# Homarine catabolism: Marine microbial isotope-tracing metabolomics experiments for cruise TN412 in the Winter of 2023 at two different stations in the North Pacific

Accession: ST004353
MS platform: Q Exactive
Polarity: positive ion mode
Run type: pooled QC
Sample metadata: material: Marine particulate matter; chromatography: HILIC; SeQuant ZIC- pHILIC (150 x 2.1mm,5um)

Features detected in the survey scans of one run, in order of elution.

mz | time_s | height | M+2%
129.070 | 98 | 5.2e4 | -
112.087 | 99 | 2.0e5 | -
180.160 | 99 | 1.8e5 | -
298.201 | 99 | 1.6e5 | -
110.072 | 99 | 1.2e5 | -
412.270 | 99 | 7.9e4 | -
371.183 | 99 | 5.7e4 | -
208.191 | 99 | 5.6e4 | -
137.082 | 99 | 5.6e4 | -
151.097 | 99 | 5.5e4 | -
520.333 | 99 | 5.3e4 | -
142.123 | 99 | 4.7e4 | -
223.097 | 99 | 4.3e4 | -
264.196 | 99 | 3.8e4 | -
242.175 | 99 | 3.7e4 | -
107.071 | 100 | 1.1e5 | -
89.060 | 100 | 7.6e4 | -
185.115 | 100 | 7.5e4 | -
135.081 | 100 | 5.1e4 | -
123.081 | 100 | 4.7e4 | -
171.117 | 100 | 4.2e4 | -
121.101 | 100 | 3.9e4 | -
552.302 | 100 | 3.9e4 | -
302.269 | 100 | 3.6e4 | -
111.081 | 100 | 3.1e4 | -
197.118 | 101 | 1.0e5 | -
340.212 | 101 | 7.5e4 | -
281.175 | 101 | 6.8e4 | -
151.112 | 101 | 4.4e4 | -
247.246 | 101 | 4.3e4 | -
416.249 | 101 | 4.2e4 | -
199.169 | 101 | 4.0e4 | -
298.187 | 101 | 4.0e4 | -
209.154 | 101 | 3.9e4 | -
477.310 | 101 | 3.7e4 | -
153.091 | 101 | 3.3e4 | -
211.097 | 101 | 3.1e4 | -
288.253 | 102 | 1.4e5 | -
133.086 | 102 | 7.8e4 | -
159.117 | 102 | 3.7e4 | -
